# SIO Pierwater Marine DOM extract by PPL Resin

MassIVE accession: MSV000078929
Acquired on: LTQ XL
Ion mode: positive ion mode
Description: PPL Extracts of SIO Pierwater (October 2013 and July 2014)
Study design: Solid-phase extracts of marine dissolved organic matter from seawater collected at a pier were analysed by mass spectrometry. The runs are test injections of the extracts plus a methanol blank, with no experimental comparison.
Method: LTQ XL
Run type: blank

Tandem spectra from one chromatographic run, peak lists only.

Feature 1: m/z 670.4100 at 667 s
385.176  21, 413.454  38, 458.345  32, 490.104  15, 511.470  33,
542.523  24, 543.397  18, 551.592  20, 557.227  17, 568.381  18,
581.686  19, 582.336  18, 585.343  33, 593.541  36, 594.425  31,
596.383  15, 597.265  24, 608.472  14, 611.591  17, 614.038  14,
624.012  15, 625.549  41, 626.217  40, 627.419  15, 632.163  49,
633.966  18, 635.604  25, 638.233  100, 639.085  32, 649.514  16,
651.846  17, 652.550  54, 653.346  51, 654.955  22, 658.330  19,
662.174  18

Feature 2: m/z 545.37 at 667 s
296.302  4, 322.998  5, 333.280  4, 372.450  5, 375.711  4,
382.881  6, 413.324  10, 417.316  13, 418.502  4, 421.203  5,
425.365  4, 427.198  6, 428.359  4, 431.187  4, 443.394  10,
457.496  6, 458.661  9, 459.356  5, 465.523  4, 468.991  27,
471.350  8, 473.729  6, 483.286  18, 485.366  25, 486.314  9,
486.944  54, 500.481  9, 501.160  100, 502.295  4, 507.380  18,
513.349  67, 514.400  13, 515.266  7, 517.418  8, 527.284  39,
528.351  24

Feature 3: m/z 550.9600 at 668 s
338.293  7, 351.262  9, 373.150  6, 377.328  6, 403.186  7,
417.250  6, 419.390  7, 423.328  19, 449.327  9, 454.720  7,
459.112  6, 461.307  12, 465.371  16, 474.398  10, 475.300  13,
476.299  6, 477.289  29, 489.394  15, 490.402  8, 491.429  22,
493.096  22, 501.296  11, 505.282  11, 506.359  15, 507.304  48,
512.226  7, 514.440  8, 515.386  24, 518.298  65, 519.294  100,
520.280  13, 521.522  7, 523.308  6, 530.201  7, 532.323  29,
533.357  51

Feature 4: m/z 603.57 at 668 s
279.109  13, 347.369  46, 377.142  13, 389.073  13, 391.374  24,
403.209  16, 411.280  10, 419.094  17, 475.287  98, 478.987  10,
501.266  17, 515.305  11, 526.574  14, 527.229  43, 529.348  21,
530.465  10, 541.483  26, 542.292  10, 543.302  30, 544.206  27,
545.320  39, 547.716  10, 553.488  12, 558.197  11, 558.819  20,
559.425  51, 560.266  16, 561.636  11, 565.404  19, 567.389  25,
571.337  100, 572.286  47, 573.052  17, 585.320  68, 586.520  60,
587.501  12

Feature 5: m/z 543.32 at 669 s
317.343  8, 323.217  5, 327.245  7, 329.259  7, 331.117  6,
371.330  5, 397.300  7, 411.395  9, 413.071  6, 415.380  25,
427.395  10, 461.438  5, 467.101  44, 469.358  14, 480.748  13,
481.451  12, 483.394  20, 484.425  12, 485.183  13, 488.915  6,
493.268  6, 497.273  8, 498.838  10, 499.476  38, 500.421  7,
505.424  9, 507.327  32, 510.042  8, 511.366  100, 512.347  7,
513.452  10, 524.637  5, 525.342  56, 526.116  13, 534.571  11,
535.444  7

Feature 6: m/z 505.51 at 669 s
235.097  4, 293.317  9, 317.336  7, 333.118  4, 361.200  7,
372.291  5, 375.461  8, 377.256  24, 387.054  5, 399.164  6,
403.305  7, 405.217  7, 417.505  10, 418.342  4, 420.804  5,
423.232  5, 429.062  22, 430.236  6, 431.322  18, 432.320  7,
433.411  5, 441.433  5, 443.227  23, 444.243  5, 445.372  18,
446.698  7, 455.447  4, 461.247  47, 462.394  17, 469.335  17,
473.283  100, 474.245  25, 475.315  10, 487.294  65, 488.237  16,
489.089  4

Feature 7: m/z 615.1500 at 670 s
401.193  10, 403.369  23, 413.301  13, 432.360  11, 439.144  16,
441.178  9, 443.305  8, 469.202  10, 487.314  21, 495.418  15,
497.499  10, 501.232  22, 514.351  9, 527.277  21, 535.383  12,
536.658  14, 538.863  14, 539.471  16, 541.185  23, 553.553  14,
555.349  34, 556.570  17, 557.184  18, 565.483  12, 570.868  33,
571.506  38, 577.615  8, 578.526  9, 579.381  29, 581.570  10,
582.509  47, 583.356  100, 585.830  25, 596.443  24, 597.372  73,
598.470  17

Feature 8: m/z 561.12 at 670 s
347.200  17, 349.187  7, 377.425  9, 433.303  56, 445.339  10,
454.411  11, 457.406  9, 458.442  11, 461.207  7, 471.183  8,
473.275  15, 474.807  9, 477.296  7, 480.983  11, 485.423  20,
486.294  8, 487.268  9, 498.460  21, 499.396  26, 501.216  42,
502.286  7, 503.061  18, 510.249  8, 511.304  15, 515.409  11,
516.459  28, 517.340  43, 522.997  13, 524.636  7, 525.389  14,
528.232  22, 529.308  89, 530.723  8, 542.490  28, 543.461  100,
552.314  8

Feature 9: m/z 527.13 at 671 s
309.373  4, 315.035  5, 323.215  6, 337.325  7, 343.283  7,
347.211  13, 363.320  4, 365.183  22, 367.284  5, 395.333  6,
399.100  19, 400.142  5, 409.299  4, 413.390  13, 423.671  4,
436.304  7, 450.440  5, 451.336  14, 452.280  9, 453.537  10,
465.081  16, 466.879  14, 467.537  8, 469.315  9, 482.700  16,
483.447  26, 490.271  9, 491.296  20, 492.251  7, 494.391  30,
495.267  100, 497.261  7, 508.345  21, 509.307  37, 518.853  4,
521.351  5

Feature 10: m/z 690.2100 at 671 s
413.444  48, 435.367  13, 457.393  13, 476.161  28, 478.261  12,
499.218  15, 517.504  14, 527.231  15, 561.492  33, 562.330  13,
570.326  16, 578.569  15, 601.674  22, 613.339  29, 614.224  14,
627.479  16, 628.400  15, 629.339  58, 630.609  14, 631.866  32,
639.630  12, 645.537  53, 646.247  22, 647.334  16, 650.600  27,
651.837  29, 653.332  25, 654.487  23, 657.403  100, 658.439  78,
659.461  16, 665.403  16, 671.603  91, 672.518  33, 681.259  19,
682.211  26

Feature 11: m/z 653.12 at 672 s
261.192  6, 439.098  6, 441.189  9, 442.482  7, 459.302  6,
475.299  7, 477.298  7, 489.339  6, 493.503  8, 509.149  8,
524.805  15, 525.424  35, 535.131  7, 537.295  6, 545.491  6,
564.183  6, 576.298  10, 577.367  11, 578.488  13, 591.668  8,
592.563  13, 593.539  20, 594.716  19, 602.591  6, 608.564  27,
609.359  19, 617.219  24, 620.359  34, 621.349  100, 622.532  13,
623.515  8, 631.427  21, 634.314  31, 635.389  40, 637.069  12,
644.005  8

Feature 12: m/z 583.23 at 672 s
357.428  9, 371.212  18, 385.205  9, 413.368  7, 421.277  7,
429.292  7, 439.247  10, 451.403  8, 455.485  34, 470.417  9,
479.765  8, 481.068  8, 493.357  10, 494.680  11, 507.286  34,
509.408  8, 511.252  7, 519.433  10, 520.752  14, 521.551  8,
523.368  38, 525.447  14, 533.319  8, 538.260  12, 539.249  68,
544.756  8, 547.310  29, 550.494  27, 551.366  100, 552.287  14,
553.454  10, 561.338  8, 565.350  72, 566.733  8, 567.503  15,
577.000  10

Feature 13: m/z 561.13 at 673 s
347.274  7, 349.267  7, 371.139  8, 413.210  8, 415.301  13,
417.325  6, 429.370  7, 433.217  18, 441.207  9, 443.381  7,
455.475  7, 458.309  7, 467.399  8, 471.231  9, 473.320  13,
479.355  6, 484.859  14, 486.590  8, 487.492  16, 488.892  7,
498.752  9, 499.451  23, 501.337  19, 502.918  11, 511.218  8,
516.652  24, 517.362  47, 523.542  11, 525.292  20, 528.419  38,
529.349  100, 530.286  14, 531.450  10, 542.490  43, 543.417  50,
556.054  7

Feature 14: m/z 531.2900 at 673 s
288.963  8, 359.323  6, 362.748  9, 385.233  12, 399.045  11,
400.441  7, 402.810  11, 403.451  36, 411.411  14, 429.156  10,
441.348  8, 442.884  19, 443.502  8, 449.394  7, 451.261  11,
455.122  37, 457.364  20, 463.333  9, 467.140  7, 469.369  28,
471.076  22, 472.339  20, 473.133  61, 485.497  14, 487.309  85,
492.474  11, 495.248  35, 498.663  19, 499.326  100, 500.252  25,
501.548  10, 503.139  8, 512.314  12, 513.306  95, 515.379  15,
521.991  14

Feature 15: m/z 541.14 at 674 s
303.311  9, 322.863  10, 329.152  12, 369.356  7, 379.293  10,
405.368  7, 413.363  21, 427.334  10, 429.375  9, 438.443  11,
449.457  8, 461.267  8, 464.500  11, 465.280  24, 466.464  8,
467.424  18, 477.395  7, 479.452  13, 480.675  9, 481.452  17,
482.728  16, 491.022  12, 496.343  25, 497.336  33, 503.408  10,
504.225  12, 505.439  29, 508.316  66, 509.347  100, 510.378  11,
511.399  7, 513.487  8, 522.388  42, 523.305  96, 524.208  9,
531.432  11

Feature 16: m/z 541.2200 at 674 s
284.197  7, 327.038  17, 347.018  12, 349.000  10, 404.333  7,
413.234  18, 437.831  12, 451.373  9, 453.517  13, 455.526  9,
461.338  8, 465.271  35, 467.353  19, 469.336  10, 477.391  8,
479.390  49, 481.276  23, 482.453  10, 483.291  14, 491.266  11,
495.235  7, 496.478  25, 497.475  34, 499.303  7, 505.416  42,
506.290  11, 508.392  66, 509.280  100, 510.353  18, 511.309  9,
512.019  7, 513.223  9, 515.576  7, 522.637  51, 523.414  55,
525.703  14

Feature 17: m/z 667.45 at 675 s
379.374  9, 413.379  8, 453.233  29, 455.157  12, 478.465  10,
493.084  13, 499.476  14, 521.019  21, 535.473  9, 539.269  31,
549.401  13, 552.388  9, 579.065  9, 591.234  21, 592.567  12,
594.659  11, 603.469  13, 604.847  10, 607.338  20, 609.033  34,
614.402  8, 622.753  17, 623.421  42, 624.386  16, 629.529  8,
631.242  27, 634.719  23, 635.409  100, 636.376  28, 638.194  22,
639.440  12, 644.640  12, 649.403  62, 650.392  26, 651.371  17,
657.975  19

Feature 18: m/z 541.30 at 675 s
236.941  8, 329.186  8, 361.231  7, 409.184  9, 413.278  26,
423.099  12, 424.490  13, 427.234  17, 429.312  7, 436.771  8,
449.396  12, 450.397  8, 451.189  14, 453.311  18, 461.144  8,
464.999  21, 467.403  20, 468.542  12, 476.331  8, 477.191  10,
479.434  22, 480.414  15, 481.310  26, 482.496  13, 483.400  33,
495.489  7, 497.205  55, 503.339  12, 504.551  17, 505.407  39,
509.341  100, 510.213  21, 511.259  12, 523.278  77, 524.047  11,
524.733  30

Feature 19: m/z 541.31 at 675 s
327.182  7, 329.209  6, 373.168  6, 393.221  6, 395.322  10,
399.281  5, 413.336  32, 415.449  6, 421.028  9, 437.306  10,
439.218  9, 443.253  6, 465.183  23, 465.880  6, 467.198  13,
469.071  13, 479.430  4, 480.266  5, 481.274  19, 483.174  34,
491.481  14, 492.361  6, 496.684  13, 497.366  43, 498.309  7,
503.103  14, 505.291  21, 508.164  11, 509.237  100, 510.284  23,
513.336  8, 522.809  19, 523.444  46, 525.282  5, 526.134  7,
532.617  9

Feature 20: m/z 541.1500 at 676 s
283.186  8, 285.237  7, 295.197  12, 327.258  9, 329.357  7,
379.259  8, 393.357  8, 412.655  8, 413.307  28, 428.373  12,
447.467  7, 451.187  9, 465.244  20, 468.415  12, 477.451  11,
478.457  16, 479.432  8, 481.335  13, 482.349  8, 483.207  14,
496.335  17, 497.448  52, 501.962  9, 504.474  20, 505.415  23,
507.513  9, 508.340  52, 509.303  100, 510.262  7, 511.486  19,
522.446  33, 523.384  51, 524.439  24, 525.405  17, 532.431  10,
533.065  7

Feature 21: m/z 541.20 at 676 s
327.084  11, 329.129  10, 353.387  8, 393.357  7, 412.713  11,
413.357  8, 425.142  8, 429.430  9, 437.367  12, 453.415  11,
455.212  9, 464.532  10, 465.400  9, 466.392  7, 467.202  11,
477.219  8, 478.145  10, 479.060  13, 479.921  7, 481.294  26,
483.027  24, 490.896  14, 496.466  28, 497.447  36, 503.356  8,
505.269  19, 508.325  49, 509.360  100, 511.326  7, 513.413  8,
518.859  7, 522.315  30, 523.253  53, 524.126  12, 524.738  10,
531.325  11

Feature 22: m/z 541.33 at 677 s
279.131  5, 325.258  7, 327.225  6, 329.298  7, 347.204  5,
349.280  8, 357.249  6, 358.990  6, 365.371  5, 397.295  8,
413.263  21, 426.356  8, 437.514  6, 451.173  5, 459.332  5,
465.192  18, 467.363  16, 477.237  9, 479.440  11, 481.218  26,
482.211  8, 483.206  14, 497.184  43, 498.460  7, 505.304  33,
508.503  13, 509.297  100, 510.340  13, 511.334  12, 513.369  7,
516.101  7, 523.223  67, 524.001  6, 524.874  23, 531.959  9,
532.603  6

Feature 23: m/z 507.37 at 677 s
234.943  4, 236.867  9, 295.265  9, 303.188  4, 319.358  4,
379.326  15, 387.374  4, 389.297  10, 391.212  5, 393.141  6,
403.382  6, 405.311  6, 415.240  6, 419.332  14, 421.308  9,
427.084  5, 431.148  20, 433.250  31, 434.288  7, 435.370  4,
443.298  7, 445.295  13, 447.327  17, 448.389  6, 449.389  10,
461.446  4, 462.751  4, 463.418  37, 471.247  16, 474.651  9,
475.311  100, 476.335  14, 477.349  5, 489.256  52, 490.298  11,
491.234  4

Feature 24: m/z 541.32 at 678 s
317.289  4, 325.225  4, 327.288  5, 329.095  6, 349.045  5,
359.417  4, 396.346  7, 409.309  6, 411.189  4, 413.446  15,
423.089  6, 433.308  4, 435.405  6, 437.185  4, 461.285  5,
464.951  18, 467.114  9, 479.415  7, 481.371  13, 483.132  5,
487.848  4, 491.203  12, 496.475  7, 497.411  26, 503.142  17,
505.162  24, 508.197  12, 509.283  100, 510.535  8, 511.385  6,
518.928  6, 522.723  16, 523.347  69, 524.318  14, 531.598  5,
532.510  10

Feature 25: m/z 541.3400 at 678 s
312.796  5, 313.868  5, 323.189  6, 327.311  6, 329.185  7,
333.397  5, 405.419  4, 407.328  6, 413.383  23, 424.425  6,
435.284  7, 441.291  5, 450.145  5, 451.280  9, 453.333  8,
459.369  5, 460.785  4, 461.499  4, 465.212  17, 466.568  8,
467.350  17, 469.313  4, 478.948  16, 481.347  22, 497.212  40,
498.329  4, 503.293  14, 505.381  20, 508.438  9, 509.436  100,
510.251  17, 511.141  11, 523.414  71, 524.510  20, 525.530  8,
532.912  8

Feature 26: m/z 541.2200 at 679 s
319.094  6, 327.277  5, 329.290  7, 351.278  6, 371.249  8,
409.225  15, 413.395  30, 429.341  11, 441.176  7, 443.418  7,
447.254  8, 453.378  7, 461.334  7, 465.241  34, 466.527  10,
467.300  12, 477.204  9, 479.348  16, 481.345  23, 482.495  8,
483.262  14, 491.348  9, 495.397  7, 497.070  57, 503.112  15,
504.362  6, 505.417  30, 508.474  66, 509.304  100, 510.343  7,
511.365  13, 522.392  40, 523.291  78, 524.521  14, 525.706  7,
531.688  11

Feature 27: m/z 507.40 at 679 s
236.821  6, 265.260  9, 293.332  9, 295.203  11, 305.092  7,
347.283  7, 360.990  7, 367.245  6, 373.349  6, 377.367  9,
379.259  22, 391.472  11, 403.365  8, 415.458  7, 419.176  14,
431.212  15, 433.338  10, 435.451  6, 444.313  8, 445.369  15,
447.267  41, 448.892  18, 457.400  14, 461.532  7, 462.560  13,
463.332  43, 464.390  11, 465.397  7, 469.171  9, 471.316  13,
475.206  100, 476.265  32, 477.494  17, 479.187  8, 489.223  82,
490.411  24

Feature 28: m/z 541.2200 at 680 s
261.304  5, 393.404  8, 399.256  5, 407.090  10, 413.137  29,
418.329  5, 423.431  8, 424.349  6, 433.266  6, 441.252  5,
453.331  14, 455.146  8, 460.095  8, 464.942  31, 467.445  8,
469.350  6, 473.083  6, 478.449  6, 479.242  15, 480.383  7,
481.289  29, 482.714  13, 483.362  14, 491.429  5, 497.451  32,
503.128  11, 504.386  8, 505.390  19, 508.390  39, 509.383  100,
510.168  8, 511.454  11, 522.339  32, 523.299  65, 525.115  10,
532.114  9

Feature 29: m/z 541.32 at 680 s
245.250  5, 268.977  7, 327.405  7, 351.231  6, 373.325  8,
378.230  6, 379.240  5, 395.253  6, 413.243  32, 425.267  9,
429.299  6, 433.250  5, 437.480  17, 439.308  8, 450.936  11,
461.384  7, 465.098  26, 467.268  18, 478.294  6, 479.423  24,
481.401  19, 483.126  17, 497.077  58, 503.239  19, 505.216  28,
508.420  21, 509.299  100, 510.324  12, 511.226  12, 512.448  9,
513.597  6, 515.508  6, 523.284  55, 524.440  18, 525.463  12,
531.261  7

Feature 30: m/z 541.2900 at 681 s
329.254  10, 339.301  5, 370.270  6, 379.266  6, 383.398  5,
407.368  7, 413.240  13, 419.036  6, 429.315  6, 451.365  11,
453.349  5, 461.166  10, 465.353  22, 467.364  8, 468.506  5,
479.306  26, 480.482  9, 481.287  14, 482.204  5, 483.130  11,
496.281  12, 497.275  61, 498.451  7, 503.289  10, 505.302  24,
507.677  7, 508.422  23, 509.416  100, 510.382  6, 511.738  6,
513.398  6, 522.662  13, 523.357  69, 524.449  14, 525.770  15,
532.109  7

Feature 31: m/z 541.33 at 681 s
284.205  6, 313.120  7, 325.288  7, 345.153  8, 351.318  7,
352.303  6, 365.178  6, 380.362  11, 395.423  11, 397.489  6,
413.283  26, 439.362  18, 443.288  7, 445.051  15, 451.353  10,
461.346  7, 465.044  24, 467.388  10, 469.409  13, 476.715  8,
479.383  9, 480.041  6, 481.389  17, 482.119  10, 483.090  25,
496.964  55, 502.767  13, 503.479  11, 504.299  9, 505.289  50,
509.315  100, 510.406  11, 523.226  83, 524.274  21, 531.510  10,
532.352  11

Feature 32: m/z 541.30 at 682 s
329.260  11, 347.148  7, 353.378  9, 379.240  11, 381.451  9,
395.196  11, 413.157  26, 421.514  7, 429.356  8, 439.355  7,
443.939  7, 451.086  6, 465.263  17, 467.435  10, 473.493  7,
477.202  12, 479.367  19, 481.279  29, 482.354  15, 483.177  10,
491.491  9, 496.437  26, 497.288  23, 498.560  12, 499.203  11,
503.225  18, 505.388  18, 508.582  25, 509.327  100, 510.220  8,
519.022  16, 522.323  12, 523.408  57, 524.508  24, 525.446  6,
531.873  11

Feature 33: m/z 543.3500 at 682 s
327.749  5, 329.183  5, 331.273  17, 369.195  6, 383.328  8,
389.283  5, 415.247  24, 423.213  11, 427.156  5, 431.346  5,
437.464  4, 441.337  7, 455.260  7, 457.514  6, 463.157  5,
467.068  49, 469.342  11, 479.818  5, 481.237  12, 483.317  26,
484.663  19, 493.317  5, 497.314  7, 498.778  13, 499.456  18,
500.343  5, 505.291  16, 507.166  20, 511.272  100, 512.369  18,
513.250  14, 515.443  6, 525.328  89, 526.229  12, 527.478  4,
534.264  14

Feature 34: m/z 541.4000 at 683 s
323.297  6, 327.189  12, 345.407  8, 357.279  6, 365.188  5,
367.375  6, 373.272  9, 391.364  5, 411.311  7, 413.344  16,
414.107  5, 425.208  6, 435.381  11, 439.202  10, 451.470  12,
455.422  5, 465.272  31, 467.288  9, 477.238  6, 479.356  17,
481.285  25, 483.287  7, 487.233  5, 491.096  15, 495.465  6,
497.379  38, 498.535  9, 499.467  5, 503.357  7, 505.334  31,
509.320  100, 510.244  13, 511.492  16, 523.219  59, 524.419  25,
525.702  11

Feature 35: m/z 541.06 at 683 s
264.202  6, 283.223  6, 313.277  7, 329.298  7, 348.757  7,
383.329  7, 390.295  5, 413.311  6, 421.308  9, 437.384  6,
443.198  6, 453.291  16, 455.100  6, 467.434  8, 477.288  8,
478.225  8, 479.286  23, 480.347  10, 481.361  21, 482.472  7,
483.238  8, 495.269  6, 496.354  23, 497.386  37, 503.175  6,
504.251  16, 505.371  36, 508.309  47, 509.301  100, 510.316  5,
518.652  6, 522.383  46, 523.292  60, 524.204  11, 525.414  11,
532.024  7

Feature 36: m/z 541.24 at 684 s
295.296  5, 315.361  7, 329.269  19, 353.261  5, 383.220  5,
385.407  6, 395.251  6, 398.369  5, 409.292  7, 413.321  19,
421.175  9, 422.324  6, 425.190  9, 434.361  6, 439.813  13,
453.311  13, 465.305  20, 467.401  22, 479.288  10, 481.278  26,
482.385  11, 491.178  15, 495.417  13, 496.480  10, 497.473  16,
505.335  25, 508.227  27, 509.394  100, 510.473  14, 513.448  8,
519.009  5, 522.314  18, 523.394  67, 524.389  14, 529.513  18,
532.266  8

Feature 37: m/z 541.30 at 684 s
327.193  8, 329.402  7, 347.126  5, 357.340  6, 362.944  6,
378.426  6, 395.382  6, 409.185  8, 413.361  36, 421.384  5,
423.219  15, 435.254  5, 437.233  9, 438.359  6, 453.228  5,
465.320  10, 467.364  8, 468.340  8, 477.285  9, 479.388  20,
481.267  28, 482.806  14, 491.265  10, 497.291  34, 503.110  16,
504.304  8, 505.302  38, 506.321  5, 508.365  29, 509.283  100,
511.889  8, 512.618  5, 513.350  6, 523.262  82, 524.242  17,
525.825  6

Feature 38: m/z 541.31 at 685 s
266.811  7, 312.915  7, 327.166  13, 329.356  9, 351.108  6,
409.089  8, 413.325  27, 421.384  7, 439.233  10, 451.263  5,
453.468  6, 465.219  31, 467.209  10, 469.320  9, 477.026  9,
478.181  11, 479.373  18, 480.739  5, 481.445  40, 482.463  28,
483.322  8, 484.367  10, 491.361  9, 497.297  50, 503.556  5,
505.237  21, 508.354  17, 509.330  100, 510.295  9, 511.565  9,
512.462  6, 513.226  8, 523.346  69, 524.536  14, 525.825  17,
531.678  16

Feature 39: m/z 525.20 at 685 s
311.083  7, 317.382  7, 323.128  6, 343.047  5, 363.141  7,
378.725  6, 397.234  15, 405.313  6, 413.256  5, 415.224  7,
419.211  5, 422.667  6, 435.285  6, 437.386  12, 449.357  16,
450.529  9, 451.500  14, 461.228  14, 462.239  5, 463.453  13,
464.330  6, 465.382  35, 467.258  7, 480.490  8, 481.269  27,
487.319  11, 488.586  11, 489.302  15, 492.342  37, 493.406  100,
494.777  11, 500.313  5, 506.457  25, 507.412  68, 511.984  5,
516.372  6

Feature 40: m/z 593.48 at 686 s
379.185  11, 381.216  15, 401.227  11, 419.334  8, 421.390  8,
434.866  8, 449.321  9, 463.431  10, 464.533  7, 465.370  25,
481.442  7, 505.397  9, 507.321  7, 517.194  35, 518.254  8,
519.277  11, 520.486  10, 529.336  12, 530.515  8, 531.291  7,
532.581  10, 533.466  24, 535.084  18, 548.649  23, 549.378  42,
550.444  9, 557.290  19, 558.409  8, 561.265  100, 562.261  26,
563.232  8, 565.176  8, 575.413  64, 576.413  15, 577.457  16,
583.574  8
